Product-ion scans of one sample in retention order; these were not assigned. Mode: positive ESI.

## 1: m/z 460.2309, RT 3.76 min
104.1064 17
184.0734 100
185.0806 6
222.0891 6
243.1589 4
256.0920 21
258.1084 4
299.1132 9
312.1203 20
354.1705 5
394.2064 4
426.2285 17
427.2328 6

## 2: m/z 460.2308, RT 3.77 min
104.1077 27
184.0736 100
185.0779 5
222.0857 7
256.0961 11
299.1143 11
312.1216 11
326.1395 9
340.1523 6
383.2004 5
426.2259 19

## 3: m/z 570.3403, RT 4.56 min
104.1065 28
184.0730 100
185.0754 8
412.2061 9
452.2359 12
516.3074 6
534.3150 18
535.3304 6
552.3277 16
553.3336 7
570.3419 23

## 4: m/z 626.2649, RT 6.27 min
541.0112 10
559.0225 4
622.0292 9
623.0322 100
624.0326 21

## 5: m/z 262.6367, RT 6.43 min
86.0976 18
104.1075 43
112.9930 11
125.0003 20
131.0018 19
136.9314 17
154.9430 19
162.9465 10
172.9501 11
180.9572 26
184.0732 100
190.9613 20
198.9689 31
216.9776 36
217.9839 7
228.9770 14
246.9899 10
258.0439 13

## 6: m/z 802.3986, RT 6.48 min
140.0717 7
152.0699 19
188.0917 9
220.0354 11
294.0728 7
337.2743 88
338.2747 21
350.1474 7
490.2908 11
538.2944 13
539.2949 8
556.3039 100
557.3086 36
558.3088 7
586.3146 19
604.3282 12
784.3889 6
802.4016 8

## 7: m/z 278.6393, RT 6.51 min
86.0982 9
104.1079 45
112.9910 25
124.9992 22
131.0013 16
136.9318 22
139.0297 12
149.0123 15
154.9422 10
162.9487 12
172.9520 17
180.9577 21
184.0734 100
190.9619 14
198.9674 26
210.9685 9
216.9787 31
228.9760 18

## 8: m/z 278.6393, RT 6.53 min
86.0958 14
104.1074 54
112.9909 26
124.9993 29
131.0004 18
136.9321 18
139.0305 16
149.0118 16
154.9431 16
162.9459 11
172.9522 14
180.9571 20
184.0735 100
185.0797 9
190.9638 17
198.9700 25
216.9794 36
228.9771 16

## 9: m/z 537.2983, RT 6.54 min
104.1072 36
105.1126 5
146.9798 18
184.0723 11
335.1870 9
335.2577 17
421.1599 5
439.1798 7
471.1870 7
481.2338 100
482.2356 15
500.3159 12
537.3044 7

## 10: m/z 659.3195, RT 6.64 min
188.0906 17
228.0856 9
290.0401 8
337.2734 63
338.2761 12
439.2227 13
455.1872 14
457.2310 72
458.2356 11
473.1979 100
474.2044 27
538.2972 7
556.3060 27
557.3062 9
558.2511 22
559.2500 9
588.2654 7
626.3059 18

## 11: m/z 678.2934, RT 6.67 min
147.1161 5
151.1440 7
163.0610 8
245.2276 30
263.2361 39
264.2402 11
321.0516 5
337.1760 8
337.2743 42
338.2741 6
365.1376 7
407.2785 5
455.1854 6
473.1985 100
474.2017 23
516.2397 11
558.2435 12
678.2960 8

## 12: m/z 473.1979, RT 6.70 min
95.0867 12
109.1012 8
147.1176 4
149.1328 4
306.2826 11
337.2124 6
337.2741 100
473.1919 7

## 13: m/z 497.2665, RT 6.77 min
184.0727 7
195.0026 6
228.9810 5
337.2042 10
337.2726 24
338.2786 5
439.2181 6
455.1855 10
457.2322 52
458.2370 9
473.1976 100
474.2000 23
475.2040 6

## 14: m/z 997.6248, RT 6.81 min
104.1076 5
184.0734 11
520.3403 100
521.3438 28
522.3461 5

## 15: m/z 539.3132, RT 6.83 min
86.0974 5
104.1075 47
146.9814 15
184.0744 7
240.0991 4
337.2055 8
337.2737 17
473.1980 11
483.2484 100
484.2523 17
502.3293 15
503.3331 5
509.7788 5
539.3143 12

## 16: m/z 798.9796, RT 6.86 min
104.1073 100
105.1096 5
184.0737 12
473.1972 5
483.2479 32
484.2561 7
502.3296 12
503.3340 6
509.7747 10
510.2787 6
520.3379 11
539.3139 64
539.8151 35
540.3176 15
542.3214 31
543.3245 9
558.2871 5
798.9799 30

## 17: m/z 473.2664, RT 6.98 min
154.9406 7
195.0021 13
228.9780 16
246.9899 6
270.9288 6
290.9358 9
308.9436 25
313.2734 68
314.2774 8
326.9556 8
364.9724 15
415.2214 11
431.1868 6
433.2323 100
434.2361 15
449.1956 38
450.2048 7
467.2103 34

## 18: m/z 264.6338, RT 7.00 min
104.1076 39
112.9928 21
125.0011 17
131.0037 25
136.9298 52
139.0308 19
154.9411 70
162.9476 17
172.9517 100
180.9550 22
184.0734 79
190.9626 55
192.9587 14
198.9690 37
210.9682 29
216.9774 34
228.9772 43
246.9877 12

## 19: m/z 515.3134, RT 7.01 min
86.0974 5
104.1073 40
146.9815 14
184.0727 6
313.2739 23
459.2485 100
460.2509 14
478.3285 12
485.7766 5
515.3138 7

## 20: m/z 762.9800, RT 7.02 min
86.0979 4
104.1073 100
105.1108 7
184.0733 16
313.2725 8
459.2486 13
478.3303 17
479.3347 5
485.7784 16
486.2783 7
496.3404 17
497.3415 4
510.3561 4
515.3134 64
515.8147 37
516.3168 12
518.3240 14
762.9796 44

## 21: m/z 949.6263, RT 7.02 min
104.1074 5
184.0729 11
496.3399 100
497.3434 26
498.3452 5

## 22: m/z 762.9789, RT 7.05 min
104.1073 100
105.1122 6
184.0737 18
313.2766 9
459.2487 21
460.2533 4
478.3298 16
479.3323 4
485.7766 15
486.2774 8
496.3400 15
497.3430 4
510.3562 4
515.3126 64
515.8156 35
516.3160 9
518.3229 30
762.9801 39

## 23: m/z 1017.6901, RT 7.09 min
104.1077 10
184.0732 97
185.0768 6
478.3282 5
496.3401 100
497.3438 25
518.3237 6
520.3406 5
522.3567 67
523.3594 17
1017.6885 32

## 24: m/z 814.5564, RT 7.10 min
104.1078 15
459.2483 46
460.2530 9
518.3221 100
519.3250 26
520.3297 4
523.2333 5

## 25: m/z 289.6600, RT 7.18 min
86.0974 11
104.1083 39
112.9915 15
125.0000 32
131.0019 15
136.9314 11
149.0115 21
154.9416 10
180.9569 14
184.0734 100
188.9225 11
196.9285 17
198.9680 24
214.9406 23
216.9797 16
228.9789 17
237.9932 13
256.0034 47

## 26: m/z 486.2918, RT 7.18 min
98.9852 5
155.0107 11
173.0213 5
313.2736 100
314.2773 21

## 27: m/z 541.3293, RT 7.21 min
86.0970 5
104.1072 42
146.9815 15
184.0731 18
337.2054 6
339.2894 21
475.2128 7
485.2640 100
486.2670 14
504.3459 11
505.3474 4
522.3574 5
538.8180 6
539.3195 88
541.3276 12

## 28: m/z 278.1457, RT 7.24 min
98.9767 13
104.1074 17
112.9900 28
118.9218 13
124.9977 10
131.0021 63
136.9311 19
139.0306 10
149.0122 100
154.9420 13
156.0378 22
167.0227 39
172.9523 16
180.9550 13
184.0730 53
198.9690 27
216.9793 20
228.9790 14

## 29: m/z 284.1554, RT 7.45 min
98.9745 7
112.9916 8
116.9877 5
118.0310 4
131.0020 80
140.9860 5
147.0306 10
149.0121 100
156.0358 44
158.9992 6
167.0233 51
177.0074 7
191.0230 11
195.0133 6
203.0235 8
217.0391 7
227.0233 7
233.0319 7

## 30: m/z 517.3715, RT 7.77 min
104.1068 5
184.0734 16
459.2466 1
517.3704 100

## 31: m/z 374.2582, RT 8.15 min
81.0709 4
95.0856 7
109.1026 5
131.0017 26
149.0132 30
167.0230 18
197.1209 11
206.1251 8
263.2361 7
319.1953 18
337.2048 100
338.2084 14
355.2155 15

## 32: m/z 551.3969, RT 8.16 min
131.0015 10
149.0119 15
167.0229 11
197.1197 31
206.1250 29
243.1437 18
263.2355 9
319.1956 10
337.2054 52
337.2730 8
338.2093 8
355.2142 11
374.2580 100
374.7599 51
375.2607 15
393.2305 6

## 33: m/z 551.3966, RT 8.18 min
131.0016 18
149.0116 19
167.0228 14
184.0733 10
197.1184 36
206.1246 29
243.1433 20
263.2346 13
319.1943 17
337.2061 86
337.2749 8
338.2077 20
355.2169 11
374.2572 100
374.7599 66
375.2628 16
376.2516 6
393.2336 11

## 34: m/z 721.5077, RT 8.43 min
95.0854 5
184.0721 6
577.5304 7
599.5116 11
721.5110 100

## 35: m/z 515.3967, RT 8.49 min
95.0873 9
112.0302 20
149.0107 10
167.0207 11
184.0731 14
223.0509 43
231.1438 74
240.1476 20
295.1939 12
313.2076 21
313.2734 8
331.2191 59
332.2224 13
350.2577 100
350.7587 39
351.2627 14
387.2437 28
405.2575 25

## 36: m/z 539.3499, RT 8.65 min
282.2771 4
337.2052 5
409.2854 7
478.3287 5
521.3326 5
539.3501 100

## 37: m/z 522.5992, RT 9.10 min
104.1074 5
184.0732 29
337.2745 3
381.3241 3
520.3400 5
522.5972 100

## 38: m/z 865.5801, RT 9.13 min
184.0755 8
265.2521 7
267.2675 6
339.2894 4
341.3037 5
602.5247 5
603.5323 13
604.5355 5
605.5520 100
606.5546 58
607.5518 11
806.5623 4

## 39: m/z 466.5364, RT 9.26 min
242.2812 5
466.5347 100

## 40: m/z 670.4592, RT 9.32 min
311.2947 7
575.5002 6
667.4096 12
670.4567 100

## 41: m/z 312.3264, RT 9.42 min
88.0759 12
312.3264 100

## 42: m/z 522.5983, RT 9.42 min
104.1094 1
184.0728 11
270.3148 3
381.3329 2
520.3358 1
522.5966 100

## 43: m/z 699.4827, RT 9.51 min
573.4863 5
575.4918 4
599.5020 8
601.5162 10
602.5245 5
603.5321 8
699.4774 100

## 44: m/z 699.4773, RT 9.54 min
389.2550 4
573.4854 6
599.5005 8
601.5162 7
602.5175 4
603.5362 10
604.5370 4
699.4765 100

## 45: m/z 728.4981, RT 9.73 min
109.0984 3
121.1042 2
183.0414 3
337.2734 5
599.5052 28
600.5070 10
601.5137 6
728.4976 100

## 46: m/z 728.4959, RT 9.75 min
337.1046 3
337.2721 4
599.5029 17
600.5060 15
601.5081 2
728.4967 100

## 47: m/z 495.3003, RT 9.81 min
104.1063 3
184.0732 13
492.5561 4
493.2177 3
495.2994 100

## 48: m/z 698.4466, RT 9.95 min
184.0728 8
263.2345 5
339.2885 4
433.2298 6
475.2956 4
573.4872 6
597.4796 8
598.4912 4
599.4974 16
600.5075 8
601.5212 18
602.5172 5
603.5320 14
604.5364 5
675.4487 8
698.4496 100

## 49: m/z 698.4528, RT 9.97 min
121.1005 3
184.0740 4
262.2526 3
337.2776 6
573.4989 4
591.3662 3
597.4899 3
599.5072 16
600.5128 6
601.5135 14
602.5338 5
603.5275 5
675.4468 4
675.9460 5
695.4470 3
698.4518 100

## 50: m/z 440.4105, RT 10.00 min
139.1116 24
324.3257 100
325.3294 31
350.3407 12
352.3198 40
353.3208 9
394.4018 5
406.4028 25
407.4126 13
440.4130 10

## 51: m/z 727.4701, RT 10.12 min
121.1018 2
263.2351 3
285.2457 6
337.2744 11
547.4803 2
599.5089 23
600.5067 8
601.5124 3
675.4397 2
704.4787 4
704.9601 3
705.4720 3
727.4714 100

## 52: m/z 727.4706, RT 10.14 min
87.0456 2
200.1240 2
263.2355 4
285.2449 2
337.2740 2
417.2436 2
533.3178 2
599.5049 25
600.5069 9
601.5114 3
704.4684 3
704.9675 5
705.4613 2
727.4714 100

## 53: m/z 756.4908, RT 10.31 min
184.0730 100
185.0770 6
306.2787 5
733.4960 4
756.4917 88

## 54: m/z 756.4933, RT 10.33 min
184.0732 100
185.0755 8
756.4904 96

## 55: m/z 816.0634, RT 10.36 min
184.0732 93
185.0774 5
814.5466 12
816.0628 100

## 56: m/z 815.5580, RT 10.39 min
184.0733 100
815.5605 92

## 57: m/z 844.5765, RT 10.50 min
175.1351 2
184.0731 14
186.1219 2
347.1774 2
442.2433 4
443.2489 2
444.2466 2
447.2901 2
505.3465 3
602.5323 2
701.6410 2
842.6671 4
844.5820 100

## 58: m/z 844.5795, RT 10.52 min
184.0737 11
389.2563 2
505.3518 1
563.3773 2
621.4194 2
659.6024 2
660.5915 1
679.4622 2
701.6402 2
737.5167 2
844.5787 100

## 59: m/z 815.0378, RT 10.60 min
184.0730 40
185.0771 4
417.2534 2
475.2991 4
707.4557 2
791.5258 3
811.6042 2
815.0364 100

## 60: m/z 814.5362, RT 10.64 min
184.0732 26
200.1222 2
341.2045 1
475.2857 3
476.2955 2
535.2939 3
536.2972 1
627.5408 1
649.4165 2
650.4159 1
707.4484 2
765.5011 2
766.5084 1
791.5464 1
792.0353 2
792.5374 2
811.5963 1
814.5339 100

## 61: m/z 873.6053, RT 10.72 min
117.0895 3
175.1320 3
184.0755 3
186.1251 2
244.1612 2
389.2568 2
505.3373 2
575.4979 2
621.4186 3
737.5143 3
738.5058 2
873.6022 100

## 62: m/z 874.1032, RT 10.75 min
175.1353 2
186.1221 2
215.1449 2
389.2471 2
447.2902 2
505.3405 3
563.3841 2
575.5007 2
597.4817 2
621.4224 2
622.4174 2
679.4482 2
737.4978 2
872.5880 10
874.1035 100

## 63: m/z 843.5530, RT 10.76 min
157.1206 1
184.0721 5
417.2444 2
533.3292 2
591.3640 2
649.4231 3
701.6413 2
707.4611 3
820.5483 2
821.0427 2
841.5500 2
843.5539 100

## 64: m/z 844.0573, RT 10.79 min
87.0466 2
157.1211 1
184.0726 6
200.1266 1
417.2481 3
475.2895 3
533.3488 1
534.3318 1
591.3693 2
649.4145 3
707.4520 2
820.5410 2
844.0580 100

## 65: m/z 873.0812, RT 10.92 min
475.3002 4
533.3372 3
591.3727 2
597.4803 2
707.4667 3
765.5055 2
850.5880 2
873.0783 100

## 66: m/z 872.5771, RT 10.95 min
157.1211 1
200.1219 2
206.1411 1
341.1913 2
417.2456 2
475.2853 2
533.3325 2
534.3289 1
591.3771 3
649.4254 3
707.4577 2
765.4932 2
766.4990 2
823.5414 1
850.0779 2
870.0984 1
870.5951 1
872.5759 100

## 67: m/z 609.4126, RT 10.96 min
117.0911 5
204.0957 5
282.3135 7
310.3051 5
607.5165 8
609.4155 100

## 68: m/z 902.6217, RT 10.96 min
186.1257 2
215.1478 3
244.1661 2
273.1869 2
389.2531 3
448.3004 2
505.3371 2
563.3842 2
621.4155 2
679.4643 3
737.5057 2
795.5437 2
853.5947 2
902.6224 100

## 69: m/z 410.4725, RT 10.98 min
408.4218 13
410.4727 100

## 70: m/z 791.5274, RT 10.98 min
184.0736 68
185.0714 3
511.2882 6
535.2832 9
615.4995 5
788.6119 5
789.6172 6
791.5305 100

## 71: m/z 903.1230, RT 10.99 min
186.1252 2
389.2672 2
505.3353 3
621.4218 3
679.4670 3
900.6307 2
901.6196 8
903.1251 100

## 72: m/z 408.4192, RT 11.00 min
85.1008 2
128.1411 3
156.1378 26
157.1385 3
256.2669 2
324.3245 2
380.4212 2
408.4212 100

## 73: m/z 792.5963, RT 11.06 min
184.0736 4
185.0803 1
262.2549 2
482.3077 1
789.5641 1
790.5059 1
792.5962 100

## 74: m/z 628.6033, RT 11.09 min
121.0643 100
122.0693 7
138.0913 59
139.0944 6
457.2018 5
513.2611 10
514.2592 5
625.3142 5
625.3715 4
626.3062 4
628.6005 98

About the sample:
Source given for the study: food metagenome
Acquired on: maXis
Study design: Untargeted LC-MS/MS foodomics survey of many different foods (plants, meats, fish, teas, nuts) extracted with ethanol. Each sample is a different food item, so the design is a catalogue of food types rather than an intervention.
This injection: method: C18 RP-UHPLC, positive mode, Bruker maXis Impact; food type: Rice_white_cooked_fat_not_added_in_cooking; material: minute rice; microwaved; setting: food; extract: ethanol
Data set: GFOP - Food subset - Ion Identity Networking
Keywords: GFOP, Food, FoodOmics, untargeted metabolomics
